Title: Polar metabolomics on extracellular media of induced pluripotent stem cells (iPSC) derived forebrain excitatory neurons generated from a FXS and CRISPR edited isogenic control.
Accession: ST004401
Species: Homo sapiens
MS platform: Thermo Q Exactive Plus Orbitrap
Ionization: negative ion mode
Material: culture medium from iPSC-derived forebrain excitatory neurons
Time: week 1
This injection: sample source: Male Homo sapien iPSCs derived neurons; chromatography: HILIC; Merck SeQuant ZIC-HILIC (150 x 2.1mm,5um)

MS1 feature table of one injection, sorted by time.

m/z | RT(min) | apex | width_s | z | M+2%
308.048 | 11.09 | 4.0e4 | 21 | - | -
220.084 | 11.09 | 3.9e4 | 3 | - | -
197.083 | 11.09 | 3.8e4 | 22 | - | -
158.054 | 11.09 | 3.7e4 | 20 | - | -
163.039 | 11.09 | 3.0e4 | 93 | - | -
258.100 | 11.09 | 2.9e4 | 7 | - | -
238.891 | 11.11 | 1.0e5 | 6 | - | -
136.939 | 11.11 | 9.5e4 | 25 | - | -
152.917 | 11.11 | 9.0e4 | 25 | - | -
176.932 | 11.11 | 8.7e4 | 25 | - | -
254.856 | 11.11 | 4.9e4 | 8 | - | -
320.828 | 11.11 | 4.0e4 | 4 | - | -
358.841 | 11.11 | 3.3e4 | 8 | - | -
173.008 | 11.11 | 3.1e4 | 10 | - | -
252.915 | 11.14 | 1.3e5 | 4 | - | -
111.008 | 11.14 | 6.6e4 | 7 | - | -
270.926 | 11.14 | 3.7e4 | 3 | - | -
332.969 | 11.14 | 3.4e4 | 7 | - | -
158.934 | 11.16 | 1.1e5 | 13 | - | -
192.909 | 11.16 | 6.1e4 | 10 | - | -
224.906 | 11.16 | 5.6e4 | 10 | - | -
260.873 | 11.16 | 4.2e4 | 10 | - | -
165.074 | 11.16 | 4.1e4 | 16 | - | -
216.918 | 11.16 | 3.4e4 | 10 | - | -
139.006 | 11.16 | 3.4e4 | 18 | - | -
238.901 | 11.16 | 3.3e4 | 5 | - | -
140.071 | 11.16 | 3.0e4 | 25 | - | -
79.029 | 11.16 | 2.8e4 | 6 | - | -
406.903 | 11.16 | 2.9e4 | 6 | - | -
185.046 | 11.18 | 5.2e4 | 9 | - | -
212.057 | 11.18 | 3.0e4 | 7 | - | -
193.035 | 11.21 | 1.0e5 | 36 | - | -
258.882 | 11.21 | 3.3e4 | 8 | - | -
263.097 | 11.26 | 4.9e4 | 22 | - | -
155.065 | 11.26 | 4.5e4 | 52 | - | -
96.968 | 11.28 | 2.4e5 | 73 | - | -
74.992 | 11.28 | 1.5e5 | 26 | - | -
165.074 | 11.28 | 3.2e4 | 10 | - | -
199.133 | 11.28 | 3.0e4 | 16 | - | -
117.055 | 11.31 | 3.4e4 | 61 | - | -
141.066 | 11.31 | 2.9e4 | 18 | - | -
132.019 | 11.33 | 7.4e4 | 23 | - | -
104.024 | 11.33 | 4.5e4 | 6 | - | -
220.101 | 11.33 | 4.2e4 | 11 | - | -
197.082 | 11.33 | 3.1e4 | 10 | - | -
240.100 | 11.33 | 2.9e4 | 4 | - | -
103.039 | 11.38 | 3.9e4 | 174 | - | -
265.148 | 11.38 | 3.0e4 | 52 | 1 | -
74.023 | 11.43 | 1.6e5 | 31 | - | -
176.082 | 11.43 | 6.7e4 | 9 | - | -
165.077 | 11.43 | 6.1e4 | 12 | - | -
140.965 | 11.43 | 5.7e4 | 79 | - | -
149.035 | 11.43 | 5.5e4 | 7 | - | -
192.919 | 11.43 | 4.6e4 | 77 | - | -
172.070 | 11.43 | 3.9e4 | 22 | - | -
93.045 | 11.43 | 3.9e4 | 38 | - | -
149.054 | 11.43 | 3.8e4 | 22 | - | -
126.030 | 11.43 | 3.2e4 | 6 | - | -
215.068 | 11.43 | 3.1e4 | 6 | - | -
172.976 | 11.43 | 3.1e4 | 42 | - | -
92.032 | 11.43 | 2.9e4 | 6 | - | -
173.957 | 11.43 | 2.9e4 | 41 | - | -
78.958 | 11.45 | 1.6e5 | 13 | - | -
117.020 | 11.45 | 8.2e4 | 6 | - | -
134.071 | 11.45 | 7.6e4 | 7 | - | -
243.100 | 11.45 | 6.5e4 | 5 | - | -
107.036 | 11.45 | 5.6e4 | 7 | - | -
172.051 | 11.45 | 4.5e4 | 12 | - | -
217.073 | 11.45 | 4.5e4 | 7 | - | -
137.046 | 11.45 | 4.4e4 | 7 | - | -
170.046 | 11.45 | 4.3e4 | 7 | - | -
146.046 | 11.45 | 4.2e4 | 6 | - | -
219.088 | 11.45 | 4.2e4 | 7 | - | -
143.035 | 11.45 | 4.1e4 | 7 | - | -
98.035 | 11.45 | 3.8e4 | 9 | - | -
174.041 | 11.45 | 3.7e4 | 7 | - | -
115.029 | 11.45 | 3.4e4 | 13 | - | -
115.050 | 11.45 | 3.3e4 | 29 | - | -
220.084 | 11.45 | 3.3e4 | 5 | - | -
212.057 | 11.45 | 3.2e4 | 25 | - | -
117.045 | 11.45 | 3.2e4 | 15 | - | -
72.992 | 11.45 | 2.9e4 | 25 | - | -
180.077 | 11.45 | 2.9e4 | 9 | - | -
144.019 | 11.45 | 2.9e4 | 10 | - | -
189.041 | 11.45 | 2.9e4 | 23 | - | -
164.065 | 11.45 | 2.8e4 | 13 | - | -
158.054 | 11.45 | 2.8e4 | 7 | - | -
121.028 | 11.48 | 1.7e5 | 7 | - | -
131.090 | 11.48 | 1.5e5 | 7 | - | -
136.948 | 11.48 | 3.2e4 | 74 | - | -
151.075 | 11.50 | 3.9e4 | 112 | - | -
263.125 | 11.53 | 4.1e4 | 39 | - | -
106.980 | 11.55 | 2.9e4 | 12 | - | -
176.043 | 11.57 | 4.9e4 | 31 | - | -
131.081 | 11.60 | 2.4e5 | 20 | - | -
158.943 | 11.60 | 4.1e4 | 73 | - | -
98.035 | 11.62 | 3.2e4 | 13 | - | -
188.939 | 11.62 | 2.8e4 | 28 | - | -
228.932 | 11.65 | 7.9e4 | 77 | - | -
94.003 | 11.65 | 4.9e4 | 15 | - | -
137.046 | 11.65 | 3.0e4 | 13 | - | -
132.039 | 11.65 | 2.9e4 | 10 | - | -
227.104 | 11.65 | 2.8e4 | 4 | - | -
121.028 | 11.67 | 1.9e5 | 16 | - | -
224.916 | 11.67 | 3.5e4 | 67 | - | -
156.066 | 11.67 | 3.2e4 | 39 | - | -
78.958 | 11.69 | 1.5e5 | 146 | - | -
94.040 | 11.69 | 2.9e4 | 13 | - | -
79.029 | 11.69 | 2.9e4 | 7 | - | -
164.939 | 11.69 | 2.9e4 | 29 | - | -
297.153 | 11.72 | 3.0e4 | 93 | - | -
220.146 | 11.72 | 2.9e4 | 9 | - | -
91.039 | 11.72 | 2.9e4 | 13 | - | -
74.992 | 11.77 | 1.6e5 | 25 | - | -
139.006 | 11.79 | 3.0e4 | 10 | - | -
185.118 | 11.79 | 2.8e4 | 48 | - | -
91.930 | 11.82 | 2.9e4 | 19 | - | -
262.908 | 11.84 | 7.2e4 | 72 | - | -
212.057 | 11.84 | 4.1e4 | 26 | - | -
132.039 | 11.84 | 3.7e4 | 6 | - | -
185.046 | 11.84 | 3.5e4 | 4 | - | -
115.050 | 11.84 | 3.3e4 | 16 | - | -
206.046 | 11.84 | 3.3e4 | 58 | - | -
197.058 | 11.84 | 3.0e4 | 9 | - | -
108.032 | 11.84 | 2.9e4 | 17 | - | -
164.890 | 11.86 | 4.0e4 | 15 | - | -
176.941 | 11.86 | 3.9e4 | 73 | - | -
141.066 | 11.86 | 3.2e4 | 16 | - | -
94.040 | 11.86 | 3.1e4 | 7 | - | -
71.012 | 11.89 | 3.1e4 | 67 | - | -
89.013 | 11.91 | 8.5e4 | 45 | - | -
148.961 | 11.91 | 6.8e4 | 74 | - | -
156.894 | 11.91 | 3.9e4 | 80 | - | -
176.043 | 11.91 | 3.1e4 | 9 | - | -
172.070 | 11.91 | 3.1e4 | 9 | - | -
258.891 | 11.91 | 3.0e4 | 13 | - | -
187.073 | 11.91 | 2.9e4 | 7 | - | -
239.871 | 11.94 | 1.7e5 | 44 | - | -
242.873 | 11.94 | 1.7e5 | 47 | - | -
197.083 | 11.94 | 3.1e4 | 10 | - | -
236.870 | 11.96 | 1.7e5 | 47 | - | -
117.020 | 11.96 | 9.3e4 | 13 | - | -
226.073 | 11.96 | 5.9e4 | 3 | - | -
160.892 | 11.96 | 5.7e4 | 23 | - | -
158.054 | 11.96 | 3.5e4 | 15 | - | -
119.035 | 11.96 | 3.2e4 | 10 | - | -
187.098 | 11.96 | 2.9e4 | 19 | - | -
222.915 | 11.98 | 8.2e4 | 74 | - | -
159.893 | 12.01 | 5.0e4 | 35 | - | -
222.078 | 12.01 | 3.0e4 | 19 | - | -
231.100 | 12.01 | 2.8e4 | 7 | - | -
138.030 | 12.03 | 8.6e4 | 20 | - | -
137.046 | 12.03 | 6.1e4 | 25 | - | -
104.024 | 12.03 | 6.0e4 | 4 | - | -
76.003 | 12.03 | 5.0e4 | 13 | - | -
115.050 | 12.03 | 4.4e4 | 13 | - | -
94.040 | 12.03 | 3.5e4 | 7 | - | -
123.030 | 12.03 | 3.3e4 | 17 | - | -
172.976 | 12.03 | 2.9e4 | 7 | - | -
156.942 | 12.06 | 1.3e5 | 79 | - | -
328.879 | 12.08 | 3.3e4 | 67 | - | -
188.954 | 12.11 | 4.5e4 | 71 | - | -
218.068 | 12.11 | 3.9e4 | 19 | - | -
108.032 | 12.11 | 3.2e4 | 25 | - | -
117.020 | 12.13 | 9.7e4 | 10 | - | -
182.046 | 12.13 | 5.5e4 | 45 | - | -
251.105 | 12.13 | 4.4e4 | 7 | - | -
172.070 | 12.13 | 4.0e4 | 41 | - | -
187.073 | 12.13 | 3.9e4 | 12 | - | -
218.104 | 12.13 | 3.9e4 | 15 | - | -
197.057 | 12.13 | 3.2e4 | 10 | - | -
256.084 | 12.13 | 2.9e4 | 7 | - | -
188.939 | 12.15 | 3.8e4 | 35 | - | -
152.926 | 12.15 | 3.6e4 | 20 | - | -
254.926 | 12.15 | 3.3e4 | 44 | - | -
163.039 | 12.15 | 3.2e4 | 30 | - | -
162.959 | 12.18 | 1.6e5 | 112 | - | -
117.019 | 12.18 | 8.0e4 | 6 | - | -
229.084 | 12.18 | 5.9e4 | 3 | - | -
174.041 | 12.18 | 3.4e4 | 7 | - | -
164.939 | 12.18 | 3.1e4 | 19 | - | -
140.071 | 12.18 | 3.1e4 | 16 | - | -
185.118 | 12.20 | 3.5e4 | 20 | - | -
180.957 | 12.23 | 9.7e4 | 80 | - | -
196.935 | 12.23 | 6.2e4 | 80 | - | -
140.977 | 12.23 | 3.5e4 | 77 | - | -
246.930 | 12.30 | 6.1e4 | 71 | - | -
147.055 | 12.30 | 3.2e4 | 12 | - | -
94.003 | 12.32 | 1.1e5 | 7 | - | -
117.019 | 12.32 | 9.9e4 | 4 | - | -
185.046 | 12.32 | 6.0e4 | 38 | - | -
155.035 | 12.32 | 5.1e4 | 17 | - | -
149.054 | 12.32 | 4.4e4 | 35 | - | -
123.030 | 12.32 | 4.2e4 | 22 | - | -
141.066 | 12.32 | 4.1e4 | 28 | - | -
153.030 | 12.32 | 3.9e4 | 22 | - | -
126.030 | 12.32 | 3.7e4 | 9 | - | -
215.093 | 12.32 | 3.5e4 | 19 | - | -
115.014 | 12.32 | 3.5e4 | 12 | - | -
220.084 | 12.32 | 3.3e4 | 7 | - | -
